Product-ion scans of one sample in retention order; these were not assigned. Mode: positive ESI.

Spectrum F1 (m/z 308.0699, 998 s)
78.0354 72
157.0726 30
173.9309 11
183.0493 22
216.0320 87
219.0261 31
232.0571 18
250.9516 23
275.0505 100

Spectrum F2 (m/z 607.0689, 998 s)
178.8214 17
193.9354 15
256.0006 28
272.0051 21
274.9716 10
289.9887 17
291.0616 5
298.9702 11
317.0113 100
317.3747 4
317.9792 38
330.9836 19
344.9995 28
506.0272 12
521.0402 8

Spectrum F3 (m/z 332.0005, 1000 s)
200.0950 100
235.9717 24
252.9659 22
298.9636 28
313.9748 27

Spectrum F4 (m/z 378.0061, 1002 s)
120.0799 6
202.0664 9
298.9616 12
299.2123 10
299.9665 20
300.9707 28
312.9810 16
313.9903 48
314.0518 10
314.8764 7
331.9940 100

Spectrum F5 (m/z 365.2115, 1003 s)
67.0536 14
71.0656 28
125.0893 6
197.1154 54
215.1289 100
216.1922 5
247.0513 16
290.0118 5
315.9851 7

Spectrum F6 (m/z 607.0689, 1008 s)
86.0971 20
201.0998 17
228.0088 19
244.9510 17
256.0029 9
259.9801 24
266.9842 17
271.9815 46
273.2777 5
274.9595 13
284.9663 22
286.9589 25
289.9913 62
298.9623 43
300.9778 29
301.9888 6
303.0945 5
313.9814 17
315.9973 11
317.0044 100
317.9984 56
320.0079 29
332.9937 8
341.0007 6
342.0006 10
349.2323 4
425.1360 4
435.0159 20
445.0464 10
460.0261 20
474.0592 20
490.9918 24
492.0036 15
504.4867 4
506.0329 44
560.0237 31

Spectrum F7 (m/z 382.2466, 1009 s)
67.0555 7
89.0618 25
97.0960 17
215.1281 100
215.2720 4
364.1125 5

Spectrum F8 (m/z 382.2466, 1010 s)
58.0632 10
89.0564 7
97.0963 5
100.0726 11
101.0560 17
215.1273 100
215.2014 7
215.8518 14
245.0733 7
293.8912 5
303.1741 19
317.9803 12

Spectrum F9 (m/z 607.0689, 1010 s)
143.0583 10
240.9878 6
244.0062 7
256.0160 12
257.0106 8
258.0659 5
270.0192 7
274.9662 22
276.9713 15
288.9852 19
289.9947 16
313.9901 11
314.9879 12
317.0058 100
317.9855 15
320.0003 45
332.0094 9
343.9953 17
344.0500 5
344.9946 37
444.0149 13
506.0233 19
518.1212 7
607.0724 10

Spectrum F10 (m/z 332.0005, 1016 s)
155.0122 32
203.9713 89
254.8572 11
298.9718 25
299.3184 5
313.9883 100

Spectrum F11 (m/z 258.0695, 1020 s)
182.0710 22
189.0478 39
198.0650 54
200.0448 21
202.1108 21
210.0619 100
214.0432 39
215.0464 38
226.0919 23
226.2049 5
231.0582 92
242.0403 7
243.0418 68

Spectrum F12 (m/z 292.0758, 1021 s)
183.0771 31
184.0833 31
189.1267 28
212.0785 46
225.0611 14
228.1201 53
229.8016 5
242.0413 32
260.0513 100

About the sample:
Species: Nocardia sp.
Mass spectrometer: 6530A Q-TOF LC/MS
Study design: Extracts of environmental Streptomyces and Nocardia actinobacterial isolates from Mexico were profiled by LC-MS/MS for natural products discovery. The design is a survey of isolates without treatment groups.
Sample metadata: latitude and longitude as deposited: 26.59 N, 102.03 W; strain: CC227C
Project: Mexican Actinobacterial Isolates
